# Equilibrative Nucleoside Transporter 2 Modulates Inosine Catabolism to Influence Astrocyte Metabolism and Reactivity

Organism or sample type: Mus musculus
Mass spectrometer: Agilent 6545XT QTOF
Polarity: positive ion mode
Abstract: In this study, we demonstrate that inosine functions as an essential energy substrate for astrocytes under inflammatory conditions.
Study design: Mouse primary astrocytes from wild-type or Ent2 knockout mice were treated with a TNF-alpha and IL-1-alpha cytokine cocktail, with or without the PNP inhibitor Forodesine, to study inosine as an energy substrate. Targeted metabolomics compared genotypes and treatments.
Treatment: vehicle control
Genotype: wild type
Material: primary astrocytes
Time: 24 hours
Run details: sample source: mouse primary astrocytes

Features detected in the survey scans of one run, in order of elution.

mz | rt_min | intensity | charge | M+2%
490.920 | 1.20 | 3.1e2 | - | -
444.403 | 1.20 | 2.8e2 | - | -
427.377 | 1.20 | 7.1e2 | - | -
151.112 | 1.20 | 3.8e2 | - | -
228.195 | 1.20 | 3.8e2 | - | -
59.061 | 1.21 | 1.0e3 | - | -
165.092 | 1.21 | 5.4e2 | - | -
137.097 | 1.21 | 5.2e2 | - | -
251.981 | 1.21 | 4.2e2 | - | -
134.063 | 1.22 | 1.1e3 | - | -
95.086 | 1.22 | 1.1e3 | - | -
153.091 | 1.22 | 6.4e2 | - | -
373.937 | 1.22 | 6.0e2 | - | -
747.811 | 1.22 | 3.4e2 | - | -
731.836 | 1.22 | 3.3e2 | - | -
255.195 | 1.22 | 3.1e2 | - | -
105.071 | 1.22 | 2.9e2 | - | -
726.881 | 1.23 | 6.8e2 | - | -
375.935 | 1.23 | 6.7e2 | - | -
728.879 | 1.23 | 5.6e2 | - | -
117.986 | 1.23 | 5.4e2 | - | -
492.916 | 1.23 | 4.9e2 | - | -
211.133 | 1.23 | 4.9e2 | - | -
141.969 | 1.23 | 4.7e2 | - | -
135.081 | 1.23 | 4.3e2 | - | -
724.884 | 1.23 | 4.0e2 | - | -
391.908 | 1.23 | 3.6e2 | - | -
295.152 | 1.23 | 3.6e2 | - | -
166.061 | 1.23 | 2.9e2 | - | -
113.097 | 1.23 | 2.8e2 | - | -
149.132 | 1.23 | 2.8e2 | - | -
421.327 | 1.23 | 2.5e2 | - | -
59.049 | 1.24 | 1.2e3 | - | -
139.972 | 1.24 | 9.4e2 | - | -
169.085 | 1.24 | 7.2e2 | - | -
109.101 | 1.24 | 7.0e2 | - | -
118.978 | 1.24 | 6.9e2 | - | -
59.068 | 1.24 | 5.7e2 | - | -
203.976 | 1.24 | 5.0e2 | - | -
222.149 | 1.24 | 4.2e2 | - | -
101.041 | 1.24 | 4.0e2 | - | -
684.201 | 1.24 | 3.7e2 | - | -
242.133 | 1.24 | 2.5e2 | - | -
167.107 | 1.25 | 1.1e3 | - | -
317.174 | 1.25 | 6.0e2 | - | -
159.059 | 1.25 | 4.6e2 | - | -
193.143 | 1.25 | 4.6e2 | - | -
227.127 | 1.25 | 3.1e2 | - | -
288.289 | 1.25 | 1.2e3 | - | -
168.138 | 1.25 | 5.8e2 | - | -
55.054 | 1.25 | 5.5e2 | - | -
198.127 | 1.25 | 5.2e2 | - | -
147.092 | 1.25 | 5.1e2 | - | -
208.169 | 1.25 | 4.8e2 | - | -
238.181 | 1.25 | 4.7e2 | - | -
55.990 | 1.25 | 4.6e2 | - | -
205.134 | 1.25 | 4.3e2 | - | -
267.157 | 1.25 | 3.4e2 | - | -
220.169 | 1.25 | 3.2e2 | - | -
248.236 | 1.25 | 2.4e2 | - | -
235.019 | 1.26 | 1.3e3 | - | -
182.153 | 1.26 | 1.2e3 | - | -
248.052 | 1.26 | 1.0e3 | - | -
195.137 | 1.26 | 1.0e3 | - | -
84.003 | 1.26 | 8.2e2 | - | -
346.125 | 1.26 | 7.2e2 | - | -
491.358 | 1.26 | 6.4e2 | - | -
390.919 | 1.26 | 6.0e2 | - | -
101.060 | 1.26 | 5.9e2 | - | -
135.104 | 1.26 | 5.6e2 | - | -
161.107 | 1.26 | 5.1e2 | - | -
224.200 | 1.26 | 5.1e2 | - | -
172.112 | 1.26 | 4.9e2 | - | -
176.875 | 1.26 | 4.8e2 | - | -
157.944 | 1.26 | 4.8e2 | - | -
369.990 | 1.26 | 4.7e2 | - | -
227.158 | 1.26 | 4.4e2 | - | -
212.164 | 1.26 | 4.2e2 | - | -
236.164 | 1.26 | 3.6e2 | - | -
531.389 | 1.26 | 3.1e2 | - | -
128.107 | 1.27 | 1.1e3 | - | -
212.143 | 1.27 | 1.1e3 | - | -
139.075 | 1.27 | 1.0e3 | - | -
113.060 | 1.27 | 7.9e2 | - | -
178.122 | 1.27 | 7.7e2 | - | -
124.111 | 1.27 | 7.1e2 | - | -
226.158 | 1.27 | 6.8e2 | - | -
180.138 | 1.27 | 6.5e2 | - | -
109.065 | 1.27 | 6.5e2 | - | -
93.070 | 1.27 | 6.1e2 | - | -
181.123 | 1.27 | 5.8e2 | - | -
164.107 | 1.27 | 5.5e2 | - | -
374.945 | 1.27 | 5.4e2 | - | -
240.196 | 1.27 | 5.4e2 | - | -
166.122 | 1.27 | 5.2e2 | - | -
213.145 | 1.27 | 4.4e2 | - | -
155.107 | 1.27 | 4.2e2 | - | -
228.158 | 1.27 | 3.3e2 | - | -
162.091 | 1.27 | 3.2e2 | - | -
316.321 | 1.27 | 3.2e2 | - | -
166.086 | 1.27 | 3.2e2 | - | -
234.185 | 1.27 | 3.2e2 | - | -
190.159 | 1.27 | 3.1e2 | - | -
155.082 | 1.27 | 3.0e2 | - | -
206.190 | 1.27 | 2.9e2 | - | -
101.071 | 1.28 | 1.3e3 | - | -
110.060 | 1.28 | 1.2e3 | - | -
237.195 | 1.28 | 1.1e3 | - | -
140.107 | 1.28 | 8.7e2 | - | -
216.124 | 1.28 | 7.8e2 | - | -
99.044 | 1.28 | 7.8e2 | - | -
210.150 | 1.28 | 7.4e2 | - | -
114.092 | 1.28 | 7.4e2 | - | -
214.144 | 1.28 | 6.1e2 | - | -
115.076 | 1.28 | 6.0e2 | - | -
172.096 | 1.28 | 5.8e2 | - | -
126.092 | 1.28 | 5.4e2 | - | -
94.065 | 1.28 | 5.3e2 | - | -
179.117 | 1.28 | 4.9e2 | - | -
141.091 | 1.28 | 4.8e2 | - | -
184.133 | 1.28 | 4.4e2 | - | -
242.137 | 1.28 | 4.2e2 | - | -
182.117 | 1.28 | 3.5e2 | - | -
144.102 | 1.28 | 3.4e2 | - | -
110.096 | 1.28 | 3.1e2 | - | -
153.138 | 1.29 | 1.3e3 | - | -
414.762 | 1.29 | 9.8e2 | - | -
96.069 | 1.29 | 9.3e2 | - | -
169.133 | 1.29 | 9.2e2 | - | -
228.117 | 1.29 | 8.6e2 | - | -
96.045 | 1.29 | 7.6e2 | - | -
130.086 | 1.29 | 7.6e2 | - | -
87.044 | 1.29 | 7.2e2 | - | -
112.076 | 1.29 | 6.3e2 | - | -
95.060 | 1.29 | 5.6e2 | - | -
186.112 | 1.29 | 4.5e2 | - | -
242.285 | 1.29 | 4.0e2 | - | -
208.133 | 1.29 | 3.9e2 | - | -
140.071 | 1.30 | 1.3e3 | - | -
483.025 | 1.30 | 1.2e3 | - | -
321.130 | 1.30 | 1.2e3 | - | -
489.314 | 1.30 | 1.2e3 | - | -
459.280 | 1.30 | 1.2e3 | - | -
428.248 | 1.30 | 1.1e3 | - | -
400.343 | 1.30 | 1.1e3 | - | -
197.968 | 1.30 | 1.1e3 | - | -
82.029 | 1.30 | 1.1e3 | - | -
472.274 | 1.30 | 1.1e3 | - | -
481.262 | 1.30 | 1.1e3 | - | -
569.313 | 1.30 | 1.0e3 | - | -
525.287 | 1.30 | 1.0e3 | - | -
323.170 | 1.30 | 1.0e3 | - | -
872.538 | 1.30 | 9.9e2 | - | -
168.065 | 1.30 | 9.7e2 | - | -
180.102 | 1.30 | 9.4e2 | - | -
227.176 | 1.30 | 8.7e2 | - | -
249.135 | 1.30 | 8.2e2 | - | -
221.139 | 1.30 | 8.1e2 | - | -
362.222 | 1.30 | 8.0e2 | - | -
348.722 | 1.30 | 7.5e2 | - | -
218.132 | 1.30 | 7.4e2 | - | -
98.007 | 1.30 | 7.0e2 | - | -
430.001 | 1.30 | 6.8e2 | - | -
100.952 | 1.30 | 6.7e2 | - | -
171.988 | 1.30 | 6.6e2 | - | -
127.086 | 1.30 | 5.5e2 | - | -
168.103 | 1.30 | 5.3e2 | - | -
119.035 | 1.30 | 1.2e3 | - | -
163.043 | 1.30 | 1.1e3 | - | -
384.224 | 1.30 | 8.5e2 | - | -
279.145 | 1.30 | 8.3e2 | - | -
182.190 | 1.30 | 7.1e2 | - | -
459.028 | 1.30 | 5.9e2 | - | -
114.058 | 1.30 | 5.9e2 | - | -
113.071 | 1.30 | 5.4e2 | - | -
98.060 | 1.30 | 4.1e2 | - | -
82.053 | 1.31 | 9.4e2 | - | -
126.055 | 1.31 | 3.1e2 | - | -
163.148 | 1.32 | 8.8e2 | - | -
285.098 | 1.32 | 6.6e2 | - | -
107.086 | 1.32 | 5.7e2 | - | -
250.989 | 1.32 | 5.5e2 | - | -
292.930 | 1.32 | 3.8e2 | - | -
290.931 | 1.33 | 7.3e2 | - | -
199.054 | 1.33 | 5.7e2 | - | -
110.071 | 1.34 | 1.0e3 | - | -
282.191 | 1.34 | 9.6e2 | - | -
169.086 | 1.34 | 8.2e2 | - | -
267.146 | 1.34 | 7.3e2 | - | -
267.120 | 1.34 | 3.5e2 | - | -
132.065 | 1.35 | 6.8e2 | - | -
253.202 | 1.35 | 6.1e2 | - | -
227.127 | 1.35 | 4.2e2 | - | -
413.265 | 1.35 | 3.0e2 | - | -
160.901 | 1.35 | 8.7e2 | - | -
109.065 | 1.35 | 6.0e2 | - | -
584.355 | 1.35 | 5.5e2 | - | -
606.368 | 1.35 | 4.1e2 | - | -
251.125 | 1.35 | 2.8e2 | - | -
103.955 | 1.36 | 7.1e2 | - | -
